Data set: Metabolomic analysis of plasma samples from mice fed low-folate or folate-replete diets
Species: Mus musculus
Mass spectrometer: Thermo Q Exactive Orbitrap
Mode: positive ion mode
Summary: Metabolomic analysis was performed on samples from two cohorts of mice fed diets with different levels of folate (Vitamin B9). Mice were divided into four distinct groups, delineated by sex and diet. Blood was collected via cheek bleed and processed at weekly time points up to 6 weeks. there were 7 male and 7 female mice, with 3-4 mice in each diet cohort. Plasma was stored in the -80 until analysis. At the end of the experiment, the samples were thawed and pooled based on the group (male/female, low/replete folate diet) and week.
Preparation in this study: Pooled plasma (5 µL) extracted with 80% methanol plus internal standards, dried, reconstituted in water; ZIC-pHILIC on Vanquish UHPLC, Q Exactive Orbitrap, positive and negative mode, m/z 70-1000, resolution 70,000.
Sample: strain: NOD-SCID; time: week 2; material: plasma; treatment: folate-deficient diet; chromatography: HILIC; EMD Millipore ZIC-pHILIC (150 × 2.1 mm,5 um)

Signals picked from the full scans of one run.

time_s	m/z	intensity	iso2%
479	872.126	6.1e5	-
479	676.083	5.8e5	-
479	972.367	5.6e5	-
479	784.007	4.4e5	-
479	969.917	3.2e5	-
479	423.183	2.9e5	-
479	212.175	2.4e5	-
479	813.681	2.2e5	-
480	676.219	5.6e5	-
480	793.934	3.0e5	-
480	162.087	2.3e5	-
480	252.048	2.0e5	-
481	875.530	9.6e5	-
481	676.265	6.0e5	-
481	973.029	6.0e5	-
481	743.592	4.9e5	-
481	971.251	4.3e5	-
481	743.742	4.3e5	-
481	215.139	3.5e5	-
481	708.230	3.5e5	-
481	676.129	3.4e5	-
481	144.102	3.2e5	-
481	105.954	2.4e5	-
481	290.160	2.0e5	-
481	125.090	2.0e5	-
481	87.399	1.9e5	-
481	877.523	1.9e5	-
482	875.331	1.0e6	-
482	873.928	8.9e5	-
482	301.083	5.8e5	-
482	266.111	5.5e5	-
482	875.827	5.2e5	-
482	872.990	5.0e5	-
482	445.165	4.7e5	-
482	782.831	4.1e5	-
482	134.081	3.4e5	-
482	198.124	2.1e5	-
482	251.054	1.8e5	-
482	190.119	1.7e5	-
484	971.031	8.2e5	-
484	708.325	5.9e5	-
484	972.807	4.2e5	-
484	362.138	4.0e5	-
484	123.040	2.8e5	-
484	708.515	2.7e5	-
485	875.629	5.0e5	-
485	784.133	2.8e5	-
485	971.475	2.2e5	-
485	206.045	1.9e5	-
486	315.082	1.0e6	-
487	874.829	4.2e5	-
487	128.954	3.0e5	-
487	708.421	2.6e5	-
487	966.690	2.1e5	-
487	168.138	1.8e5	-
487	303.119	1.4e5	-
487	277.089	1.4e5	-
487	262.129	1.3e5	-
488	743.691	3.8e5	-
488	782.727	3.2e5	-
488	344.134	2.8e5	-
488	828.547	1.6e5	-
490	366.116	1.4e5	-
491	782.990	2.3e5	-
491	708.516	2.3e5	-
491	414.227	1.7e5	-
491	772.582	1.2e5	-
492	148.097	9.7e5	-
492	197.090	9.2e5	-
492	775.473	2.1e5	-
493	112.076	5.3e5	-
493	676.310	3.0e5	-
493	889.831	2.8e5	-
493	969.251	2.6e5	-
493	825.989	2.6e5	-
493	365.174	1.6e5	-
493	205.086	1.2e5	-
494	210.017	2.7e5	-
494	646.820	2.6e5	-
494	775.306	2.3e5	-
494	84.081	1.7e5	-
494	872.847	1.3e5	-
496	743.792	5.2e5	-
496	826.101	3.3e5	-
496	676.038	2.9e5	-
496	782.832	2.6e5	-
496	377.141	2.1e5	-
496	212.179	1.9e5	-
496	405.199	1.6e5	-
496	290.269	1.4e5	-
497	172.067	3.5e5	-
497	74.024	3.0e5	-
497	204.009	2.6e5	-
498	743.641	5.4e5	-
498	708.229	4.1e5	-
498	674.897	2.3e5	-
498	874.635	2.1e5	-
498	890.230	2.0e5	-
498	890.031	2.0e5	-
498	781.553	1.7e5	-
498	707.515	1.6e5	-
499	142.134	1.6e5	-
499	242.113	1.2e5	-
499	125.107	1.1e5	-
500	269.111	2.7e5	-
500	989.033	2.7e5	-
500	212.176	2.1e5	-
500	743.441	2.0e5	-
501	708.181	5.3e5	-
501	676.082	4.7e5	-
501	213.000	4.1e5	-
501	989.144	2.8e5	-
501	343.161	1.7e5	-
501	975.477	1.3e5	-
503	708.135	2.8e5	-
503	520.275	2.1e5	-
503	758.662	1.9e5	-
504	803.350	5.0e5	-
504	988.699	4.9e5	-
504	708.372	4.5e5	-
504	988.923	3.6e5	-
504	675.946	3.1e5	-
504	853.368	2.6e5	-
504	988.478	2.2e5	-
505	184.064	5.2e5	-
505	348.176	3.1e5	-
505	168.077	2.9e5	-
505	892.717	2.5e5	-
505	676.356	2.0e5	-
505	744.728	1.3e5	-
505	781.092	1.2e5	-
506	334.140	9.7e5	-
506	247.058	5.5e5	-
506	708.278	4.8e5	-
506	646.864	2.2e5	-
506	269.040	2.2e5	-
506	276.144	2.2e5	-
506	181.008	2.0e5	-
506	169.036	1.9e5	-
506	972.697	1.7e5	-
507	271.092	5.4e5	-
507	203.103	5.3e5	-
507	744.634	3.3e5	-
507	383.203	2.8e5	-
507	889.930	2.7e5	-
507	107.083	1.5e5	-
507	125.090	1.2e5	-
509	989.034	2.4e5	-
509	890.129	2.3e5	-
509	715.666	2.1e5	-
509	260.124	2.0e5	-
509	126.091	1.4e5	-
509	227.103	1.1e5	-
510	259.092	8.1e5	-
510	181.033	4.0e5	-
510	744.538	2.5e5	-
510	346.161	2.4e5	-
510	205.118	2.3e5	-
510	329.005	1.9e5	-
510	127.050	1.7e5	-
510	245.113	1.6e5	-
511	203.015	5.9e5	-
511	188.103	4.3e5	-
511	262.129	4.1e5	-
511	176.128	2.9e5	-
511	708.420	2.2e5	-
511	212.080	2.1e5	-
511	714.469	1.8e5	-
511	244.079	1.5e5	-
511	750.243	1.5e5	-
511	794.115	1.4e5	-
512	826.266	3.4e5	-
512	781.861	2.2e5	-
512	199.181	1.5e5	-
512	140.118	1.1e5	-
513	134.081	5.9e5	-
513	317.174	4.6e5	-
513	710.829	2.4e5	-
513	219.027	2.3e5	-
513	102.091	9.8e4	-
514	708.467	2.8e5	-
514	803.292	2.7e5	-
514	87.399	1.7e5	-
514	782.830	1.6e5	-
514	247.140	1.5e5	-
514	988.366	1.4e5	-
514	212.116	9.6e4	-
516	853.621	2.7e5	-
516	743.541	2.1e5	-
516	318.939	1.9e5	-
516	126.895	1.7e5	-
516	385.003	1.5e5	-
516	124.897	1.5e5	-
517	159.051	1.5e5	-
518	322.106	2.4e5	-
518	844.311	2.3e5	-
518	169.036	2.3e5	-
518	743.891	2.0e5	-
518	972.366	1.9e5	-
518	391.960	1.5e5	-
